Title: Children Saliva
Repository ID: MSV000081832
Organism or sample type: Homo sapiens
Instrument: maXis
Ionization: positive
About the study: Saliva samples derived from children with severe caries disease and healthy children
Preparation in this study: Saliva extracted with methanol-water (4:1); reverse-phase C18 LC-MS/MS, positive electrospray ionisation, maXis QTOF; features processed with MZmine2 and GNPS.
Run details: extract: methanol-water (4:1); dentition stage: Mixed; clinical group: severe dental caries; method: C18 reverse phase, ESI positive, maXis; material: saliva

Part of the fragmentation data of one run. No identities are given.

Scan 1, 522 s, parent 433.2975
433.2988 100
430.3741 22
417.3671 20
431.1851 19
231.0004 17
197.0128 14
273.2809 13
431.3413 13
127.1511 13
223.1684 13
357.3500 13
194.9954 12
259.2360 12
283.2427 12
385.1046 12
212.9833 11
231.0234 11
413.3753 11

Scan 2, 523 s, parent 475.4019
475.4028 100
239.1151 61
419.2296 54
97.1020 46
223.1212 42
473.3988 41
435.3792 38
111.0609 37
153.0086 36
308.3050 35
407.3102 34
305.3065 34
85.0654 33
167.1772 33
151.1464 33
121.0111 33
458.3863 33
262.1267 32

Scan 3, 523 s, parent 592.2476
551.2126 100
552.2209 43
553.2154 36
590.5758 25
590.3960 20
589.5582 16
479.1227 15
589.4350 14
516.4763 14
207.1001 12
311.3089 12
535.2561 12
120.9930 12
281.2924 12
475.2803 12
138.1047 11
221.1138 11
507.2460 11

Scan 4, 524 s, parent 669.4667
669.4651 100
391.2973 10
643.5855 6
633.5064 6
646.6326 5
667.4910 5
173.1507 5
541.2979 4
666.6778 4
282.0539 4
123.0101 4
432.0868 4
552.3287 4
571.3653 4
616.4782 3
357.0379 3
659.4935 3
666.9997 3

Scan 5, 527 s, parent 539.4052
282.2793 100
539.4109 68
537.5397 47
101.0710 46
299.2004 21
281.2957 18
537.4453 15
299.3060 14
283.2784 13
485.3281 13
300.3093 9
537.4037 9
102.0763 8
180.0089 7
240.1229 7
95.0902 6
373.1870 6
165.0917 6

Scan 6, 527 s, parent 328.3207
328.3165 100
179.1897 26
165.0913 25
282.2094 25
163.1477 22
189.1650 19
101.0692 17
231.2115 17
177.9935 17
111.0843 16
307.0846 16
312.1093 15
326.1547 13
307.2144 9
97.0713 7
311.2224 6

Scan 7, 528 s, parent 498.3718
215.0829 100
271.1450 48
439.3350 48
159.0193 37
440.3356 14
475.4050 11
216.0873 9
312.1715 5
153.0048 4
229.1001 4
121.0173 4
256.1125 4
217.0902 3
355.2851 3
160.0192 3
401.2843 3
384.2930 2
205.2008 2

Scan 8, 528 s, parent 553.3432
497.2785 100
498.2811 33
537.4547 12
257.2080 11
550.6259 10
551.6278 10
355.2857 9
499.2880 8
538.3035 8
441.2144 6
114.0938 5
553.3493 5
551.3885 4
163.1463 3
539.3055 3
538.4359 3
137.1379 2
385.1385 2

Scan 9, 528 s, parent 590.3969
475.2936 100
363.1723 73
476.3008 47
419.2322 30
307.1086 25
251.0468 17
420.2430 14
497.2724 13
364.1808 8
123.1144 5
477.3038 5
587.5714 5
365.1786 4
184.0681 3
121.0020 3
163.1543 3
363.1265 3
475.2388 3

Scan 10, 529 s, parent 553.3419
257.2117 100
550.6279 99
537.4525 73
497.2782 69
551.6293 65
355.2857 55
329.1752 28
550.5715 25
551.3660 24
95.0084 22
520.2935 19
538.4596 19
550.9404 19
315.1373 18
260.1344 17
114.0878 15
97.0925 15
385.2025 14

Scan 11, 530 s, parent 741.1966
299.0606 100
503.1068 75
504.1082 62
429.0909 55
281.0477 32
355.0742 25
239.0923 25
415.0385 25
326.9659 24
505.1137 23
738.7834 23
341.0154 21
221.0813 21
225.0442 19
356.0797 17
147.0705 16
434.2934 16
226.0485 15

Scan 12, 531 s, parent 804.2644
184.0740 100
801.5591 39
801.6260 37
264.2668 36
269.1318 34
538.2744 33
153.1679 33
771.7011 31
802.5707 31
702.4478 31
397.2924 30
388.0619 29
385.0659 28
773.5691 28
170.1936 27
265.2711 27
577.3668 26
219.1639 26

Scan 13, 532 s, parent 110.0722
110.0716 100
109.0768 45
110.0525 39
110.1000 19

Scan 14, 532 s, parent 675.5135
675.5166 100
175.1323 78
115.1099 70
173.1511 54
239.0047 33
117.0896 31
323.1030 30
159.1355 30
254.9960 29
115.0773 29
349.2611 28
291.2217 23
256.0021 20
243.1422 20
233.2092 18
439.2207 16
376.0272 16
253.9829 15

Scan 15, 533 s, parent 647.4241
645.3685 100
644.6031 76
644.5566 63
607.3981 61
537.5411 55
479.2451 54
255.1241 53
252.1517 52
265.2472 47
289.1159 47
645.6000 47
371.2499 46
423.1825 46
480.2579 46
196.9932 46
367.1103 46
283.2387 44
118.0814 44

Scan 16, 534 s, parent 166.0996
124.0876 100
166.0975 55
86.0648 37
140.0907 31
111.0578 30
150.0538 28
99.0816 21
95.0853 17

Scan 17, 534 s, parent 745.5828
224.9887 100
745.5788 92
239.0078 78
309.0834 51
323.1000 45
702.4274 38
393.1696 36
325.0788 33
579.3763 29
225.9872 27
377.1479 24
174.1242 23
742.6948 23
125.0782 22
223.9770 22
127.0865 22
677.4852 21
510.2892 21

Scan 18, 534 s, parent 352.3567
352.3568 100
291.1888 12
143.0831 10
195.1800 10
350.2067 9
97.0269 8
350.3026 8
83.0862 7
121.0980 7
298.3503 7
179.1052 6
278.1467 6
157.1328 5
317.2415 5
112.1171 5
242.1268 4
291.1564 4
222.0546 4

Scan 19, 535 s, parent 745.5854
745.5772 100
239.0037 75
224.9866 75
325.0804 49
393.1832 29
677.4889 28
701.4287 26
240.0024 22
657.3779 22
567.3185 21
123.0955 20
260.2589 19
255.0027 19
411.2007 19
743.8224 18
339.0856 18
532.3242 17
309.0760 17

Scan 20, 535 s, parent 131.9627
121.9644 100
131.9599 51
106.0609 16
111.0191 15
121.8411 13
103.9600 13

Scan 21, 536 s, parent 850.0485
807.9977 100
850.0501 25
809.0044 23
810.0038 10
676.0002 10
101.0586 10
778.6907 10
847.9419 9
818.0610 9
695.9958 9
201.1253 8
242.2125 8
320.2989 8
450.4371 8
562.0131 8
809.0679 8
809.6559 8
449.9581 8

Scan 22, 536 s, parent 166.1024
166.1007 100
121.0763 27

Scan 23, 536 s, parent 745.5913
224.9863 100
239.0022 46
184.0739 37
238.9661 33
325.0766 27
254.9602 24
309.0943 23
678.4839 22
117.0898 21
410.1736 20
267.1171 20
495.2914 20
677.4827 20
678.5452 20
339.0785 19
256.9771 18
431.0685 18
731.5394 17

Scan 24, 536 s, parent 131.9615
121.9659 100
131.9619 34
103.9554 15
104.9553 9
78.9997 8

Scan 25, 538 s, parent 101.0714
101.0706 100
98.9500 12

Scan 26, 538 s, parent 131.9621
121.9669 100
103.9553 25
131.9593 23
122.0010 12
123.8457 10

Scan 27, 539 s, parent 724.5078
679.4466 100
724.5052 72
680.4523 57
493.2451 55
623.3859 38
567.3209 38
549.3094 35
495.2616 31
661.4409 27
437.1849 25
606.3820 21
511.2570 18
494.2545 18
605.3857 16
624.3881 16
512.2609 16
607.3857 13
339.0755 12

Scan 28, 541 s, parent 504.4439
459.3879 100
460.3852 47
125.1351 12
170.1997 12
485.4261 12
291.2040 11
273.1794 11
292.2028 11
337.2199 11
127.1467 10
459.4465 10
277.1924 10
392.3074 9
343.3335 8
502.4066 8
485.2665 7
216.1833 7
462.3304 7

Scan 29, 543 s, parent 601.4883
601.4844 100
179.0007 35
194.9948 29
213.0025 16
197.0122 16
164.9837 14
180.9772 10
214.9885 10
210.9881 9
229.0026 9
181.9834 8
281.1012 8
249.0797 8
180.0014 6
198.9956 6
267.0896 6
284.0882 5
263.0915 5

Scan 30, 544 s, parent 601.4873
601.4860 100
179.0006 29
197.0135 14
213.0062 12
180.9808 11
194.9958 10
229.0008 9
164.9833 6
210.9950 4
267.0852 4
179.9986 4
281.1039 4
196.9707 3
599.3886 3
599.5234 3
214.9868 2
435.2735 2
249.0719 2

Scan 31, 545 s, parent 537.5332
282.2785 100
537.5302 71
281.2994 30
299.3056 20
283.2830 11
178.1652 6
535.4059 5
225.0257 5
279.0444 4
251.1694 4
135.1265 4
512.8284 4
309.3155 4
252.9871 4
154.1690 4
385.3091 4
311.3007 4
300.3105 4

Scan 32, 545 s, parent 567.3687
565.5679 100
567.3722 96
282.2764 74
310.3079 69
291.2206 29
327.3280 23
311.3160 21
565.6139 20
565.6706 16
114.0870 15
264.2708 14
565.7281 14
565.3871 13
283.2711 13
325.2131 13
323.2559 13
564.6488 13
547.4200 12

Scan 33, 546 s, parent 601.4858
601.4836 100
179.0016 29
229.0028 21
194.9948 19
164.9835 16
267.0891 13
197.0115 10
210.9901 8
213.0031 7
180.9841 6
281.1046 6
249.0776 5
599.4224 5
180.0032 5
198.0121 5
283.0865 4
195.9953 4
265.0786 4

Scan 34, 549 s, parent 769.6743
769.6755 100
178.9990 27
194.9966 17
229.0024 10
164.9850 8
213.0057 8
180.0007 7
181.0016 6
196.9741 5
281.1050 5
210.9904 4
197.0079 4
435.2867 4
213.9999 3
195.9953 3
267.0905 3
436.2830 3
198.9910 3

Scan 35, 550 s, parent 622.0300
622.0306 100
540.0042 12
351.9532 8
311.9509 7
475.9970 6
393.9661 5
553.3758 5
413.9763 5
101.0690 5
267.9486 5
269.9410 5
206.9618 4
289.9413 4
619.4323 4
457.9740 4
352.9466 4
364.1727 4
266.2796 4

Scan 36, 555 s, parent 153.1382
153.1378 100
111.0629 9

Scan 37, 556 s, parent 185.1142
185.1144 100
173.9936 31
179.9735 23
161.9720 20
168.9229 17

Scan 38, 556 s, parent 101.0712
101.0701 100
100.1134 10
101.1435 2

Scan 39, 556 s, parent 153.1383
153.1378 100
135.0831 14

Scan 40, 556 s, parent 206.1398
206.1391 100
149.0590 13

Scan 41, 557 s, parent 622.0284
622.0299 100
540.0046 12
477.9879 9
229.9274 8
619.4178 8
351.9677 7
619.4742 7
331.9684 7
457.9817 7
268.9348 5
290.9659 5
552.4487 5
338.3537 5
227.1958 5
125.1336 4
171.0329 4
251.9489 4
619.5850 4

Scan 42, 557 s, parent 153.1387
153.1390 100
153.0898 16
152.0848 13

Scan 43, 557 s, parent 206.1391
206.1358 100
163.0955 15
188.1208 15
150.0744 13
108.0647 3

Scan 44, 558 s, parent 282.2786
282.2751 100
240.2711 37
150.0759 27
86.0611 20
113.0592 20
261.0398 17
280.1786 17
263.2791 15
265.2086 14
251.9896 13
247.1706 13
213.1919 11
239.2420 9
222.1784 4

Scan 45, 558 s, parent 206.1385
206.1366 100
188.1234 20
102.0529 18
163.1020 14

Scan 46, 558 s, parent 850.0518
807.9933 100
850.0524 23
287.9966 10
809.0016 8
446.1219 7
566.5237 7
482.9952 6
371.1002 6
433.3038 6
207.0407 6
266.9909 6
355.1105 5
675.9998 5
257.0161 5
159.1227 5
307.9693 5
84.0502 5
489.2469 5

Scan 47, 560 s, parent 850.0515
807.9981 100
850.0400 21
599.9049 14
809.0050 13
101.1027 9
677.0042 9
809.1301 9
339.9406 9
510.2812 8
845.7382 8
161.1339 8
592.3690 8
431.9422 8
310.3084 7
810.0011 7
304.9112 7
543.9538 7
256.9790 7

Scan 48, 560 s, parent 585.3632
585.3600 100
345.1488 32
313.1787 31
583.4190 11
347.1449 8
312.1696 7
141.1278 7
471.3040 5
97.1026 5
546.9830 5
387.1936 5
138.1008 4
238.1829 4
315.1784 4
386.1763 4
207.1694 4
583.6252 4
314.2444 4

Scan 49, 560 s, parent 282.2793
282.2755 100
241.2701 25
240.2704 13
247.2367 11
234.2176 7
244.0787 5

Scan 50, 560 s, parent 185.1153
185.1161 100
162.9933 31
163.9842 21
97.1007 19
169.0809 17
145.9532 12

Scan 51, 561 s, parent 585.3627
585.3597 100
345.1582 24
313.1820 20
312.1706 13
346.1512 7
347.1512 6
295.1710 5
113.1301 5
315.1736 5
453.4226 4
345.1199 4
120.9967 3
528.3712 3
151.1469 3
474.4454 3
122.9895 3
197.1557 3
316.1916 3

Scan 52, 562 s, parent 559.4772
559.4810 100
120.9946 85
291.1974 85
541.4723 82
125.1347 62
542.4563 60
289.1805 59
123.0101 50
111.1153 39
301.2540 30
167.1803 28
539.4517 28
543.4731 27
112.1193 27
557.4861 27
104.9990 26
290.1768 26
390.9588 26

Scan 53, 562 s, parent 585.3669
585.3635 100
313.1880 44
314.1958 29
474.3094 23
582.4656 23
97.0991 19
581.4432 19
475.3029 18
127.1121 16
303.2099 16
345.1523 15
157.1207 15
227.1030 15
362.1836 15
365.2351 15
471.3023 15
426.2730 15
583.4953 14

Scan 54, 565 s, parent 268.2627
268.2601 100
226.2536 33
174.0463 19
83.0851 18
198.1922 13
251.2025 13
137.1001 2

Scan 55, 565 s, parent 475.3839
120.9955 100
289.1809 18
102.9865 13
290.1884 13
169.1955 12
167.1771 10
122.9940 8
307.1996 8
97.1039 6
239.1162 5
111.1082 5
127.1477 5
99.1213 5
415.4230 5
167.1500 5
473.4152 5
179.1768 4
103.9896 4

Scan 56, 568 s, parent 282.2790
240.2721 100
111.1181 78
157.1239 67
150.1337 54
248.2481 53
263.2003 49
207.1032 35
200.1134 7

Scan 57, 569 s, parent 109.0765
109.0766 100
90.9342 4

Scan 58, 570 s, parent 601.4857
601.4861 100
178.9998 47
197.0165 35
124.0862 30
249.0797 21
195.9949 19
164.9849 18
213.0049 18
210.9928 18
325.2035 16
324.1560 15
229.9985 13
360.1831 13
214.9899 13
335.2595 12
180.0039 11
206.0138 11
215.0063 11

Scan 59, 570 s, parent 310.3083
310.3094 100
85.0646 18
293.3021 16
171.1242 12
269.2928 11

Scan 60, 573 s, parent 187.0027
187.0055 100
173.9825 85
163.9876 67
164.9953 36
162.9821 22
146.0087 5

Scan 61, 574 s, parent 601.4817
601.4857 100
179.0006 30
164.9843 15
197.0051 11
195.0089 9
586.5683 9
322.1255 8
151.1468 8
599.9034 8
269.0107 7
264.1750 7
284.0949 7
599.6092 7
309.6937 7
141.1249 7
221.9718 6
447.2129 6
181.0033 6

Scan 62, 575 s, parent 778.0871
693.9943 100
299.0230 43
775.6104 41
179.9989 38
99.0947 36
694.9891 36
81.0684 35
297.9381 35
736.0482 32
479.9138 29
97.0918 28
279.1622 28
675.4739 28
178.9990 26
778.0970 25
419.2509 24
481.1591 24
255.0187 23

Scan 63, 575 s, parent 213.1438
213.1453 100
153.1239 41
196.1015 20
125.9845 3

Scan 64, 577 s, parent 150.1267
150.1261 100
134.6543 8

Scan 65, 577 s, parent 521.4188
521.4166 100
518.5482 6
474.3108 5
519.3177 4
480.1017 4
502.4566 3
300.0617 2
203.1489 1

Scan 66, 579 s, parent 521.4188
521.4128 100
475.3314 44
281.0488 43
398.2617 40
299.0575 37
298.9303 35
519.3437 29
463.4452 27

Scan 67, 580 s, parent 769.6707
769.6766 100
178.9991 22
164.9821 18
227.1189 11
194.9936 10
765.7122 9
230.9757 9
591.4060 9
254.9950 8
196.9939 7
765.6678 7
705.5192 7
281.1120 7
235.1158 7
181.9788 7
265.0715 6
652.4613 6
285.0159 6

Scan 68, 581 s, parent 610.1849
610.1830 100
355.0694 96
285.0072 42
401.9903 28
356.0735 28
415.0703 27
149.0483 25
400.9838 22
123.1164 22
221.0962 21
593.3589 21
489.1093 21
221.0764 20
588.9732 19
269.0040 18
385.9612 18
328.9732 17
386.9310 17

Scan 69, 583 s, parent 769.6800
769.6693 100
179.0015 18
179.9979 11
518.3835 10
222.0060 9
435.2869 9
192.9798 8
214.9804 8
223.0235 8
251.0807 8
164.9800 8
228.9983 7
755.5164 7
181.0040 6
270.9984 6
767.5969 6
196.9925 6
533.3929 6

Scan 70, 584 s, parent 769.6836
178.9974 100
220.0285 54
180.0022 52
229.0061 52
197.0063 52
178.9606 45
165.0063 44
225.1045 42
97.0771 40
249.0786 39
440.3020 35
281.1039 31
497.2206 28
766.6001 28
166.9750 26
247.0095 26
323.0493 24
583.4927 24

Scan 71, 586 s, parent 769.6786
769.6786 100
210.9902 36
164.9813 34
435.2922 32
179.0014 31
252.0896 27
250.0819 21
249.0799 20
766.7795 19
265.0745 18
456.3307 18
180.0136 17
694.0729 17
436.2634 16
194.9939 16
197.0050 16
281.1051 16
766.5156 15

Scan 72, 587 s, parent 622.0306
622.0255 100
415.9695 23
268.9811 21
311.9458 18
415.9947 17
316.9275 14
350.9487 14
557.9902 13
572.3754 11
619.5701 9
393.9696 6
619.4349 4

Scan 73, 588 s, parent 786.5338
124.0866 100
663.4520 44
123.0919 31
664.4569 27
125.0825 26
495.2634 23
551.3269 15
439.2012 14
786.5323 14
383.1367 10
327.0787 10
496.2726 10
607.3929 8
665.4597 8
608.4012 6
126.1066 6
497.2720 4
440.2056 4

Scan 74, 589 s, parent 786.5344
124.0868 100
663.4537 40
125.0823 36
495.2611 24
123.0915 22
607.3894 18
664.4595 17
439.2032 11
551.3276 11
786.5320 9
608.3948 7
496.2592 6
552.3266 5
327.0814 4
665.4549 4
122.0942 4
440.2003 3
497.2607 3
